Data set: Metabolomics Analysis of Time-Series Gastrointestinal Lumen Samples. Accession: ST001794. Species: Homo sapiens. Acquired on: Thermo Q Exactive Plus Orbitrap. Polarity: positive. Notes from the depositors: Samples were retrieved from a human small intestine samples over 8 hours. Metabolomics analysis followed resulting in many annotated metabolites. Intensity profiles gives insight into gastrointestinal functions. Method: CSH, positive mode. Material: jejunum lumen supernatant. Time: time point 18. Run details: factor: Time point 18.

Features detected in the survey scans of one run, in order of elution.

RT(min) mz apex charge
10.93 140.1269 1.1e5 -
10.94 302.1416 1.3e5 -
10.94 257.1692 1.0e5 -
10.94 232.1149 9.7e4 -
10.94 213.1918 9.2e4 -
10.95 140.9979 1.2e5 -
10.95 159.0272 1.2e5 -
10.96 187.1269 1.0e5 -
10.96 750.7971 9.6e4 -
10.97 214.0713 3.4e5 -
10.97 469.3308 1.4e5 -
10.98 142.0043 4.2e5 -
10.98 161.0075 1.1e5 -
10.98 121.0288 9.8e4 -
10.98 855.7442 9.8e4 -
10.99 217.0988 9.4e4 -
10.99 157.0841 9.1e4 -
11.00 214.0363 6.2e5 -
11.00 196.1598 1.6e5 -
11.00 360.3250 1.1e5 -
11.00 132.1388 1.0e5 -
11.00 214.1443 6.3e5 -
11.00 172.1339 1.3e5 -
11.00 170.0277 1.1e5 -
11.00 431.2401 1.0e5 -
11.01 144.1752 2.4e5 -
11.01 180.1027 1.3e5 -
11.01 199.1826 1.2e5 -
11.02 462.8752 1.2e5 -
11.02 285.2911 1.2e5 -
11.02 350.2317 1.2e5 -
11.03 694.8352 9.9e4 -
11.03 614.8218 9.1e4 -
11.03 211.1944 2.3e5 -
11.03 227.2074 1.6e5 -
11.03 196.1623 1.3e5 -
11.03 142.1596 1.3e5 -
11.04 447.9057 1.0e5 -
11.05 196.2209 1.1e5 -
11.06 214.9578 1.7e5 -
11.06 213.2285 1.6e5 -
11.06 776.8140 1.4e5 -
11.06 339.3466 1.2e5 -
11.06 239.1497 1.0e5 -
11.06 449.1558 1.0e5 -
11.06 237.0769 1.7e5 -
11.06 341.3178 1.6e5 -
11.07 214.0678 1.8e5 -
11.07 854.8300 1.3e5 -
11.07 220.1682 9.1e4 -
11.08 252.2331 9.7e4 -
11.08 558.8597 9.2e4 -
11.09 170.1182 1.4e5 -
11.09 196.1809 1.9e5 -
11.09 490.8714 1.4e5 -
11.10 243.9427 1.3e5 -
11.10 760.8261 1.3e5 -
11.10 532.8604 1.0e5 -
11.12 214.0643 2.1e5 -
11.12 160.0317 1.1e5 -
11.12 925.9003 5.4e5 1
11.12 896.8509 5.3e5 -
11.12 868.8310 4.2e5 -
11.12 214.1096 3.3e5 -
11.12 911.8753 1.8e5 -
11.12 582.5535 1.2e5 -
11.12 910.8641 1.1e5 -
11.13 1265.0702 2.7e5 1
11.13 159.0272 1.5e5 -
11.13 943.7830 1.3e5 -
11.14 198.1776 2.9e5 -
11.14 297.2632 2.0e5 -
11.15 399.3962 1.7e5 -
11.15 600.8477 1.5e5 -
11.15 942.9247 1.2e5 -
11.16 873.7860 4.0e5 -
11.16 927.9059 1.3e5 -
11.16 481.4007 1.2e5 -
11.17 449.3393 3.4e5 -
11.18 157.9906 1.2e5 -
11.19 214.1450 5.7e5 -
11.19 196.1809 1.8e5 -
11.19 431.9190 1.1e5 -
11.19 178.1346 1.3e5 -
11.20 214.0714 2.8e5 -
11.20 196.1591 1.4e5 -
11.20 157.9923 9.6e4 -
11.21 614.8214 9.4e4 -
11.22 209.2021 2.1e5 -
11.22 241.2231 1.2e5 -
11.23 214.1215 1.5e5 -
11.25 142.9968 3.1e5 -
11.25 880.8325 1.3e5 -
11.25 196.2222 1.1e5 -
11.25 158.0650 1.0e5 -
11.26 852.8060 3.8e5 1
11.26 922.8834 1.5e5 -
11.26 187.1270 1.0e5 -
11.27 873.7334 1.7e5 1
11.27 588.8211 1.6e5 -
11.27 936.8977 9.4e4 -
11.28 214.1509 4.6e5 -
11.28 217.0987 1.0e5 -
11.29 291.2442 1.5e5 -
11.29 448.3518 1.3e5 -
11.29 462.8751 1.1e5 -
11.29 278.2494 9.5e4 -
11.30 666.8385 1.4e5 -
11.30 149.0603 9.9e4 -
11.31 227.2074 1.7e5 -
11.31 450.3428 1.0e5 -
11.31 398.8992 1.0e5 -
11.31 223.2174 1.0e5 -
11.31 803.5471 4.3e5 -
11.31 159.0272 1.6e5 -
11.31 214.0646 1.5e5 -
11.31 158.0199 1.4e5 -
11.31 321.2608 1.3e5 -
11.31 132.1389 1.1e5 -
11.31 284.2787 9.7e4 -
11.32 532.8601 1.0e5 -
11.32 152.1441 1.0e5 -
11.32 228.2336 9.7e4 -
11.33 304.2623 2.1e5 -
11.33 214.1131 1.6e5 -
11.34 263.2382 9.3e4 -
11.35 488.9575 1.2e5 -
11.35 880.8314 1.3e5 -
11.35 196.1193 1.1e5 -
11.35 752.7950 9.1e4 -
11.35 140.0688 9.1e4 -
11.36 804.5499 2.7e5 -
11.36 180.1603 1.1e5 -
11.36 198.1351 9.7e4 -
11.37 173.0792 2.3e5 -
11.37 626.3517 1.2e5 -
11.37 140.9977 1.2e5 -
11.37 694.8357 1.1e5 -
11.37 449.1557 1.0e5 -
11.37 256.0474 1.0e5 -
11.37 232.1149 1.4e5 -
11.37 278.8943 1.1e5 -
11.37 394.2946 1.0e5 -
11.37 178.1235 1.0e5 -
11.38 214.0369 4.7e5 -
11.38 321.2606 1.6e5 -
11.38 854.8304 1.3e5 -
11.38 161.0075 1.1e5 -
11.38 140.9979 1.1e5 -
11.40 142.0044 4.2e5 -
11.40 164.1369 1.2e5 -
11.40 285.2915 1.1e5 -
11.40 490.8715 1.9e5 -
11.40 213.2283 1.6e5 -
11.40 378.2994 1.2e5 -
11.40 339.3465 1.2e5 -
11.40 350.2318 1.1e5 -
11.41 252.0468 2.2e5 -
11.42 424.8984 1.8e5 -
11.42 284.9114 1.6e5 -
11.42 548.8303 1.2e5 -
11.42 614.8215 9.9e4 -
11.43 220.9352 1.5e5 -
11.43 372.0481 1.1e5 -
11.43 237.0770 1.8e5 -
11.43 359.3283 1.0e5 -
11.44 138.0919 1.3e5 -
11.44 227.9561 1.3e5 -
11.45 214.1164 2.2e5 -
11.45 566.8910 2.2e5 -
11.45 167.1550 1.7e5 -
11.45 558.8595 1.1e5 -
11.45 940.7224 1.1e5 -
11.45 122.0969 9.6e4 -
11.46 481.4002 1.2e5 -
11.46 548.4693 1.2e5 -
11.46 228.1970 1.1e5 -
11.46 1432.2893 5.6e5 1
11.46 218.0853 2.3e5 -
11.46 194.1183 2.2e5 -
11.46 1117.9175 1.7e5 1
11.46 734.8259 1.5e5 -
11.46 180.1027 1.4e5 -
11.47 214.0361 5.7e5 -
11.47 458.4220 1.2e5 -
11.47 844.8023 1.1e5 -
11.47 228.2336 1.0e5 -
11.47 414.8700 9.1e4 -
11.48 743.6136 4.8e5 1
11.48 750.7160 2.6e5 1
11.48 342.8701 1.3e5 -
11.48 1427.3284 1.1e5 1
11.49 158.9647 4.9e5 -
11.49 198.1776 3.0e5 -
11.49 702.8661 2.1e5 -
11.50 196.2193 1.1e5 -
11.50 419.3169 1.0e5 -
11.50 838.8411 9.3e4 -
11.51 214.1095 2.9e5 -
11.51 158.0634 1.1e5 -
11.52 744.8543 2.0e5 -
11.52 196.1622 1.2e5 -
11.52 232.1150 1.2e5 -
11.52 608.8793 6.0e5 -
11.52 379.9179 1.3e5 -
11.52 472.4386 1.1e5 -
11.52 199.1835 9.9e4 -
11.53 213.2287 1.9e5 -
11.54 218.9207 3.1e5 -
11.54 412.8551 1.6e5 -
11.54 198.9575 1.5e5 -
11.55 676.8669 3.0e5 -
11.55 196.1598 1.6e5 -
11.55 422.3281 1.3e5 -
11.55 158.0198 1.3e5 -
11.55 130.1538 9.5e4 -
11.55 352.2474 1.7e5 -
11.55 214.0645 1.6e5 -
11.55 750.7961 1.2e5 -
11.55 214.1200 1.2e5 -
11.55 634.8788 1.1e5 -
11.56 294.9401 4.6e5 -
11.56 214.9574 2.0e5 -
11.56 844.8018 1.1e5 -
11.56 217.0988 1.0e5 -
11.56 158.0650 9.6e4 -
11.56 213.1919 9.4e4 -
11.57 214.1130 2.5e5 -
11.58 186.2225 2.1e5 -
11.59 319.2451 1.1e5 -
11.59 241.2231 1.1e5 -
11.60 172.2067 3.3e5 -
11.60 252.0467 2.1e5 -
11.60 626.3510 1.2e5 -
11.61 144.1752 2.4e5 -
11.61 422.8837 2.4e5 -
11.61 381.2995 1.1e5 -
11.61 177.0222 1.0e5 -
11.61 718.8544 1.3e5 -
11.61 218.1523 1.3e5 -
11.61 238.0686 9.5e4 -
11.61 287.1802 9.3e4 -
11.62 556.8625 2.7e5 -
11.62 624.8507 1.5e5 -
11.63 214.1502 6.3e5 -
11.63 142.0043 4.2e5 -
11.63 415.2743 4.2e5 -
11.63 885.7911 4.0e5 1
11.63 430.2452 3.4e5 -
11.63 198.1776 2.9e5 -
11.63 804.5500 2.6e5 -
11.63 880.8354 2.6e5 1
11.63 138.1283 1.5e5 -
11.63 198.9575 1.2e5 -
11.63 844.8027 1.2e5 -
11.63 350.2317 1.2e5 -
11.63 256.0474 1.0e5 -
11.63 489.8944 9.6e4 -
11.63 196.2223 9.1e4 -
11.64 210.0592 1.5e5 -
11.64 196.2195 1.1e5 -
11.64 284.9945 1.0e5 -
11.64 196.1666 4.1e5 -
11.64 173.0792 2.1e5 -
11.64 155.1549 1.1e5 -
11.65 488.8743 5.0e5 -
11.65 786.8424 1.8e5 -
11.65 198.1969 1.5e5 -
11.65 172.1339 1.3e5 -
11.65 130.1652 1.2e5 -
11.65 838.8416 1.2e5 -
11.65 481.2556 1.0e5 -
11.66 498.9030 3.6e5 -
11.66 258.1508 2.3e5 -
11.66 159.0272 1.8e5 -
11.66 237.0768 1.7e5 -
11.66 363.9312 1.2e5 -
11.66 694.8348 1.1e5 -
11.67 214.0679 2.9e5 -
11.67 214.1166 1.9e5 -
11.67 227.2073 1.6e5 -
11.67 803.5471 4.6e5 -
11.67 334.2366 2.3e5 -
11.67 480.8426 1.1e5 -
11.68 214.0642 2.1e5 -
11.68 152.1441 1.1e5 -
11.71 420.8866 6.4e5 -
11.71 213.2304 2.4e5 -
11.71 692.8376 2.3e5 -
11.71 214.9563 2.2e5 -
11.71 210.0592 2.0e5 -
11.71 341.3177 1.4e5 -
11.71 214.0559 1.1e5 -
11.71 220.1684 1.0e5 -
11.71 337.2556 1.0e5 -
11.71 344.8673 9.1e4 -
11.72 410.8578 1.9e5 -
11.73 304.2624 1.8e5 -
11.73 151.0971 1.8e5 -
11.73 161.0075 9.8e4 -
11.73 214.1062 5.9e5 -
11.73 436.3284 2.7e5 -
11.73 546.8331 1.5e5 -
11.73 682.8084 1.4e5 -
11.73 760.8259 1.3e5 -
11.73 447.9056 1.3e5 -
11.73 548.8299 1.1e5 -
11.74 352.8990 5.1e5 -
11.74 225.2101 4.8e5 -
11.74 598.8504 3.5e5 -
11.74 450.3594 2.9e5 1
11.74 1119.9332 2.2e5 1
11.75 478.8454 2.0e5 -
11.75 214.1164 1.6e5 -
11.75 422.3280 1.5e5 -
11.75 170.1181 1.2e5 -
11.75 378.2993 1.2e5 -
11.75 199.1828 9.4e4 -
11.76 198.1785 2.3e5 -
11.76 708.8247 1.1e5 -
11.76 472.4377 1.1e5 -
11.77 160.0150 1.6e5 -
11.77 213.2277 1.5e5 -
11.77 278.2492 1.1e5 -
11.77 214.1096 3.3e5 -
11.77 624.8506 1.6e5 -
11.77 198.1968 1.6e5 -
11.77 339.3463 1.5e5 -
11.77 481.4001 1.2e5 -
11.77 196.1205 1.1e5 -
11.77 488.9576 1.1e5 -
11.77 157.9910 9.7e4 -
11.77 215.0364 9.3e4 -
11.78 354.8959 2.1e5 -
11.78 158.0353 1.7e5 -
11.78 243.9425 1.5e5 -
11.78 268.2279 1.2e5 -
11.78 197.1682 9.9e4 -
11.79 142.0043 4.7e5 -
11.79 196.1810 1.9e5 -
11.79 215.1058 1.4e5 -
11.79 416.3749 1.2e5 -
11.79 214.1127 2.3e5 -
11.79 159.0352 2.1e5 -
11.80 214.0714 3.6e5 -
11.80 214.0371 3.4e5 -
11.80 746.6324 2.9e5 -
11.80 167.0347 2.1e5 -
11.80 548.4702 1.7e5 -
11.80 478.3719 1.5e5 -
11.81 1440.3342 2.0e5 -
11.82 214.9581 1.9e5 -
11.82 280.1637 1.0e5 -
11.83 371.3171 4.7e5 -
11.83 236.1686 4.2e5 -
11.83 258.0987 3.6e5 -
11.83 750.7153 2.3e5 -
11.83 738.7126 2.2e5 -
11.83 180.1602 1.2e5 -
11.83 129.0703 2.6e5 -
11.84 274.2753 3.4e5 -
11.84 173.1333 2.4e5 -
11.85 217.1958 6.4e5 -
11.85 273.2589 6.1e5 -
11.85 304.1766 5.8e5 -
11.85 313.2902 5.7e5 -
11.85 725.7787 5.6e5 -
11.85 386.3800 5.2e5 -
11.85 745.6290 5.1e5 -
11.85 285.2587 5.0e5 -
11.85 145.1017 4.6e5 -
11.85 205.1960 4.5e5 -
11.85 724.3341 4.0e5 -
11.85 358.0852 3.7e5 -
11.85 737.6985 3.7e5 -
11.85 357.8348 3.6e5 2
11.85 159.1532 3.6e5 -
11.85 245.2276 3.6e5 -
11.85 159.0416 3.4e5 -
11.85 299.2745 3.3e5 -
11.85 128.0625 3.2e5 -
11.85 163.1487 3.1e5 -
11.85 766.7475 3.0e5 -
11.85 131.0861 2.7e5 -
11.85 271.2431 2.6e5 -
11.85 193.1959 1.9e5 -
11.85 367.3374 1.2e5 -
11.85 207.2115 9.9e4 -
11.86 201.1646 4.0e5 -
11.86 261.2588 1.2e5 -
11.86 159.1175 2.4e5 -
11.87 142.9968 4.2e5 -
11.87 214.0714 3.8e5 -
11.87 448.3523 1.9e5 -
11.88 350.2555 2.1e5 -
11.88 384.3689 1.9e5 -
11.89 676.8663 2.6e5 -
11.89 291.2442 2.5e5 -
11.89 498.9031 2.4e5 -
11.89 566.8908 1.2e5 -
